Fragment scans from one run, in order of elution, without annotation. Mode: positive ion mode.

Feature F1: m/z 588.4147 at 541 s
87.0473 64, 101.0844 60, 117.0902 100
157.1061 72, 186.1314 82, 210.9273 66
215.1514 62, 232.2249 60, 289.2107 58
302.2045 64, 310.2047 60, 373.9681 64
383.2620 94, 401.2863 96, 515.9137 64
558.0110 94, 586.0424 78, 586.5532 60

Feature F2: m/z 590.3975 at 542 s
115.0812 12, 117.0928 14, 175.1310 16
186.1217 17, 233.1724 14, 291.2252 15
310.3072 73, 331.2899 12, 365.1408 10
448.3058 11, 512.8560 13, 516.1344 10
560.7996 10, 583.4362 16, 587.5001 37
587.5566 11, 588.5054 17, 590.4045 100

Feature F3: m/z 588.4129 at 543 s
81.0314 40, 117.0927 37, 186.1223 38
198.1324 37, 214.1377 37, 215.1361 41
233.1755 45, 282.2722 50, 343.7546 41
400.7560 40, 507.8916 62, 546.9140 63
557.9806 49, 558.0214 47, 565.3782 44
581.1014 40, 585.3920 100, 586.0629 64

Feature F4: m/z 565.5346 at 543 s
117.0893 15, 137.1084 8, 202.0602 6
227.1697 8, 247.2366 7, 265.2523 18
281.2922 9, 282.2773 56, 283.2581 9
283.2859 10, 299.3078 20, 300.2901 14
310.3102 100, 311.3175 12, 327.3277 8
530.5059 12, 562.3237 8, 562.5127 7

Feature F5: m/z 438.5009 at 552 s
87.0430 3, 98.9834 30, 99.9859 4
116.9934 2, 140.0676 2, 183.0975 4
186.1877 3, 227.2056 4, 231.1165 2
254.1297 3, 268.1879 3, 335.3744 4
336.1475 2, 436.1592 2, 436.2761 2
436.4847 5, 438.5032 100

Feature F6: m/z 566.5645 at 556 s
281.2946 16, 282.2793 100, 283.2819 18
299.3049 16, 309.3271 18, 310.3103 93
311.3143 17, 327.3365 20, 566.5703 66

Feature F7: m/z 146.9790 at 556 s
103.0519 7, 104.0445 42, 119.0590 8
121.9648 17, 122.9643 9, 123.9642 100
129.0262 7, 130.0305 5, 133.9622 32
146.9816 39

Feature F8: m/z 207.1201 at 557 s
124.0835 15, 148.0848 12, 150.0663 6
165.1125 60, 166.0966 27, 207.1233 100

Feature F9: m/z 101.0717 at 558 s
100.0755 19, 101.0711 100

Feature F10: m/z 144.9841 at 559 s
85.0414 7, 104.0468 7, 121.9657 100
122.9694 5, 131.9620 15, 144.9815 44

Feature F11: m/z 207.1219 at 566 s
85.0751 7, 164.0900 5, 165.1133 19
166.0962 8, 166.1180 12, 181.1015 5
207.1233 100

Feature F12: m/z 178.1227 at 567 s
91.0562 7, 95.0590 7, 103.0701 5
119.0492 10, 121.0767 7, 128.0499 6
135.9268 5, 148.0851 7, 159.9668 8
160.0914 6, 178.1203 100

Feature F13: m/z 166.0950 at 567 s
84.0432 7, 85.9878 3, 95.0620 2
121.0479 2, 122.0949 2, 124.0857 50
125.0703 8, 125.1069 2, 148.0887 4
149.0841 4, 166.0970 100

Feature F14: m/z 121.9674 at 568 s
121.0645 9, 121.9664 100, 122.0684 12
122.0947 12

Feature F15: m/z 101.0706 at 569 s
100.0752 5, 101.0717 100

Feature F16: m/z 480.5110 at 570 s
87.0452 5, 88.0467 7, 98.9837 8
109.1022 8, 195.1171 6, 228.2374 12
256.2589 13, 267.1609 5, 284.2937 6
345.2368 6, 421.2122 8, 449.0992 5
465.3768 6, 477.5026 8, 478.2338 11
478.4971 13, 478.5351 10, 480.5175 100

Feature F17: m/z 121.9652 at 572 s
121.9650 100, 122.0793 23, 122.0967 30

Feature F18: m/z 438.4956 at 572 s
87.0416 10, 98.9849 100, 121.0641 17
133.0846 9, 161.0797 11, 185.1495 13
222.1858 9, 226.9475 14, 239.1490 13
298.0004 17, 331.7456 10, 379.2052 10
381.1624 9, 390.9892 11, 419.2140 8
421.3571 11, 422.3466 8, 436.4779 8

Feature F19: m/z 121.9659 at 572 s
103.9590 6, 121.9659 100

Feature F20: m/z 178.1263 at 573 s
95.0229 10, 119.0377 8, 119.0542 11
126.0673 8, 138.1009 9, 178.1230 100

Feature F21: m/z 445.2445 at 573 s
107.9672 16, 167.0704 7, 209.1111 10
216.9178 8, 290.2981 7, 312.1859 6
354.2340 7, 399.2357 15, 429.2548 5
443.2329 6, 443.3353 90, 443.4195 10
445.2404 100

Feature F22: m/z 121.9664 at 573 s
121.0748 15, 121.9659 100, 122.0702 22
122.0952 22

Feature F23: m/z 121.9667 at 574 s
121.9661 100, 122.1032 10

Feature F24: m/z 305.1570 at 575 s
162.9039 7, 198.0197 4, 258.0084 6
305.1546 100

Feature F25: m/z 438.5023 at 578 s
87.0418 2, 98.9857 20, 116.9925 2
118.0935 2, 152.0071 3, 189.0901 2
203.1283 3, 211.0443 2, 228.1913 2
235.1980 2, 242.2831 2, 297.1492 1
305.1724 1, 339.0770 1, 395.3068 1
421.3332 1, 421.3695 2, 438.5053 100

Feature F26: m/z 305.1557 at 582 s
91.0536 7, 113.0572 8, 168.0431 10
210.1035 7, 213.2471 10, 244.1848 5
271.0722 8, 303.1441 15, 305.1562 100

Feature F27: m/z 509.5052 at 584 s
253.2706 7, 254.2474 57, 255.2533 15
256.2645 7, 269.1438 7, 271.2759 38
280.2389 7, 281.2925 22, 282.2796 34
283.2795 10, 299.2598 10, 299.2982 13
300.3164 12, 454.1994 9, 507.2845 9
507.3208 7, 507.3510 6, 509.5080 100

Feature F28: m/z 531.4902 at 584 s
101.0648 5, 149.1366 4, 155.9605 4
168.0392 4, 192.9004 4, 192.9501 5
200.1833 4, 210.0046 5, 210.9185 5
284.2917 4, 298.9625 4, 315.9856 5
333.1568 4, 438.0406 4, 461.9614 5
529.2155 5, 529.3719 9, 531.4854 100

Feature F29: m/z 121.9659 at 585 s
103.9542 5, 105.0674 8, 121.9657 100

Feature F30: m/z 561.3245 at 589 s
80.9490 5, 115.0763 7, 169.0927 7
171.1381 8, 231.9890 6, 299.2985 5
309.3271 7, 310.3133 17, 327.3478 7
333.0159 6, 391.2390 7, 399.1750 6
486.5166 6, 515.3151 8, 542.3924 6
559.3846 100, 559.5126 34, 561.3293 57

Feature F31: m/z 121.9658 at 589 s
80.9390 4, 121.9664 100

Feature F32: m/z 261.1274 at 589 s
126.0322 6, 218.1525 4, 232.1369 3
233.0765 4, 245.0832 4, 261.1289 100

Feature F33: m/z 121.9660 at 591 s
103.9576 2, 121.9659 100

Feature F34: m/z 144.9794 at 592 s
121.9660 100, 131.9615 10, 144.9816 32

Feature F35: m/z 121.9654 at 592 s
106.0610 4, 114.0598 7, 121.9659 100

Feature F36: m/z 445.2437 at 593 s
83.0901 8, 105.0048 5, 107.9683 7
140.0394 7, 243.9428 12, 253.1288 6
303.2504 8, 342.1933 8, 353.2282 7
399.2351 6, 410.9682 5, 439.8783 10
442.3857 6, 442.4172 15, 443.3316 61
445.2414 100

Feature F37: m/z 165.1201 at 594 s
83.0624 16, 123.0957 5, 124.0492 6
124.0868 100, 125.0671 5, 138.1005 5
147.0917 4, 148.0876 15, 149.0688 5

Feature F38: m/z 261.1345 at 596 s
126.0307 100, 126.0470 93, 243.1547 70

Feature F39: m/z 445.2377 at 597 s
80.9516 7, 87.9761 4, 89.0695 8
206.8940 7, 216.9153 7, 221.0746 7
264.9296 5, 279.0001 5, 305.9888 5
378.9097 6, 399.2352 12, 407.0042 6
442.3735 11, 443.0769 8, 443.3087 55
443.3738 8, 445.2427 100

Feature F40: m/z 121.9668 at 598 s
79.0531 1, 121.9658 100

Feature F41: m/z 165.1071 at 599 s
80.9483 7, 83.0611 19, 102.0499 7
124.0875 100, 125.0793 15, 148.0896 7
149.0895 11

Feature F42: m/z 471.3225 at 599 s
90.9765 6, 147.0140 11, 170.0307 6
244.0748 10, 304.9763 5, 332.9939 7
411.2681 6, 427.4000 9, 428.2741 6
430.9827 10, 468.3863 6, 468.5457 7
469.1962 9, 469.5623 6, 471.3250 100

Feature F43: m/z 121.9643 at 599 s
105.0724 3, 121.9661 100

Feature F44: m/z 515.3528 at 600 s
146.1093 9, 167.0635 5, 170.0265 7
175.9520 6, 216.9179 13, 246.9622 9
381.2983 7, 387.2374 7, 405.2814 5
411.1754 9, 431.0081 6, 451.0557 6
467.1169 7, 467.3591 5, 512.4198 6
512.5223 15, 513.4991 8, 515.3510 100

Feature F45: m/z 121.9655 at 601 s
83.0606 4, 100.9483 5, 106.0651 5
121.9665 100

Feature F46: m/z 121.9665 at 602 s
120.9836 3, 121.9121 2, 121.9658 100
122.0730 4, 122.1001 5

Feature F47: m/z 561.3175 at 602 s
183.9012 7, 191.1035 7, 233.9843 6
234.1796 8, 242.8475 7, 303.0726 7
445.2379 7, 495.2258 7, 513.3549 7
515.2764 7, 516.9568 9, 546.9064 8
557.6867 6, 559.1248 11, 559.3805 91
559.5194 27, 559.5939 7, 561.3214 100

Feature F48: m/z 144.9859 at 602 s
121.9660 100, 131.9608 15

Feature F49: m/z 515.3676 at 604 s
163.0032 36, 211.0402 54, 221.1208 45
256.1518 45, 256.2613 39, 281.3008 39
313.1980 43, 314.9912 46, 345.2357 29
411.2913 77, 449.1962 39, 456.4574 61
469.3117 32, 471.3435 36, 512.3790 100

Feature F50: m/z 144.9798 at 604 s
121.9659 100, 131.9618 12, 144.9812 29

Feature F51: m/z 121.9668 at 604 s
121.0755 4, 121.9659 100, 122.0586 4
122.0960 11

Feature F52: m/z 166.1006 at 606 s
83.0614 5, 84.0392 5, 124.0865 100
125.0702 10, 148.0897 4

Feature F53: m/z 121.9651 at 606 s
113.0238 3, 121.9662 100

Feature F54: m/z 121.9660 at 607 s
98.9510 1, 121.9656 100

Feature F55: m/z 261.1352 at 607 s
87.9372 27, 90.9765 100, 150.0587 34
152.0719 34, 161.1325 27, 217.1640 23

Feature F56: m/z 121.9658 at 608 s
98.9506 3, 121.9654 100

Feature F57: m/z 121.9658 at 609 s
80.0523 2, 83.0624 3, 103.9540 2
121.9660 100

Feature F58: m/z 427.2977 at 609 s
90.9785 100, 109.1005 37, 162.9936 41
167.0690 43, 208.9703 39, 239.0126 44
256.8956 52, 257.0673 52, 265.1661 31
271.2450 35, 283.1019 61, 357.0906 56
366.1750 41, 386.9573 44, 424.4905 76
425.2840 30, 425.5003 37

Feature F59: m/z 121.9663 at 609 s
83.0592 2, 121.9658 100

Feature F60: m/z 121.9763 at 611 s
121.0765 3, 121.9659 100, 122.0327 5
122.0966 6

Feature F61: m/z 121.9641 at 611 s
121.9662 100, 122.0671 3, 122.0965 3

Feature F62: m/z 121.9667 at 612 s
103.9569 5, 121.9656 100

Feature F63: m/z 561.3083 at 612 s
90.9767 6, 173.1189 5, 189.1552 8
198.0938 5, 226.9514 5, 291.7111 9
310.3114 6, 326.9611 5, 358.9676 7
378.9876 5, 415.0098 5, 515.3216 8
516.2738 5, 558.5149 5, 559.2302 6
559.2712 8, 559.3857 100, 559.5124 26

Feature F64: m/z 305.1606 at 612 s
90.9764 8, 91.0548 14, 161.0207 7
170.0290 8, 190.0183 26, 191.0208 6
212.2385 25, 246.2220 8, 303.0813 7
303.1522 12, 305.1578 100

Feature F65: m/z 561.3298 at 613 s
158.9549 8, 215.1174 8, 226.9188 7
226.9456 18, 282.2768 10, 306.8111 7
309.3291 8, 312.2872 8, 331.7433 8
457.2828 8, 515.3171 8, 536.8644 9
550.2466 10, 558.9713 11, 559.3810 71
559.4434 10, 559.5157 21, 561.3287 100

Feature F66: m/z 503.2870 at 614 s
117.0938 8, 131.0695 7, 203.1741 6
205.0849 9, 228.1084 9, 241.7799 10
246.7407 8, 299.1360 8, 322.9889 6
351.1460 8, 413.2735 11, 437.1931 12
465.0714 7, 479.0181 8, 500.4005 6
501.2563 7, 501.3261 20, 503.2805 100

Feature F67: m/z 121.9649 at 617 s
104.9580 2, 121.9658 100

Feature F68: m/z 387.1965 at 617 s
82.9448 6, 170.0293 5, 224.9074 4
283.1529 6, 283.1868 6, 290.1464 4
341.1855 20, 342.1647 5, 385.1913 7
385.2643 36, 387.1997 100

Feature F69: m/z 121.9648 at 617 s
121.0740 2, 121.9659 100, 122.0719 10
122.0969 3

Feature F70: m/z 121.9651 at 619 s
103.9520 4, 121.9668 100

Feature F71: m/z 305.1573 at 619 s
104.0104 13, 134.9952 9, 155.9588 9
168.0383 7, 172.0154 10, 190.0186 24
193.0761 6, 212.2325 5, 215.0001 8
303.1402 26, 303.2598 7, 305.1559 100

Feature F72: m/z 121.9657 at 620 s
95.0870 3, 121.9652 100

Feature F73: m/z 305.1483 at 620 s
87.9753 48, 91.0532 33, 95.0488 38
104.0079 38, 113.0631 38, 124.0350 43
151.0113 28, 151.0929 33, 168.0359 76
169.0309 41, 190.0190 100, 212.2384 60
260.9568 41, 286.1873 34, 303.1165 74
303.1465 34

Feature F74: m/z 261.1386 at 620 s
90.9780 98, 121.1068 52, 133.9924 57
166.0713 95, 202.0854 60, 222.9708 50
227.1393 38, 245.1111 40, 259.1149 52
259.1472 100

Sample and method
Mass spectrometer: maXis
Study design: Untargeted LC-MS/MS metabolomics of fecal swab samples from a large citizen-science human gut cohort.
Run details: run type: blank
Title: AmericanGut3K dataset
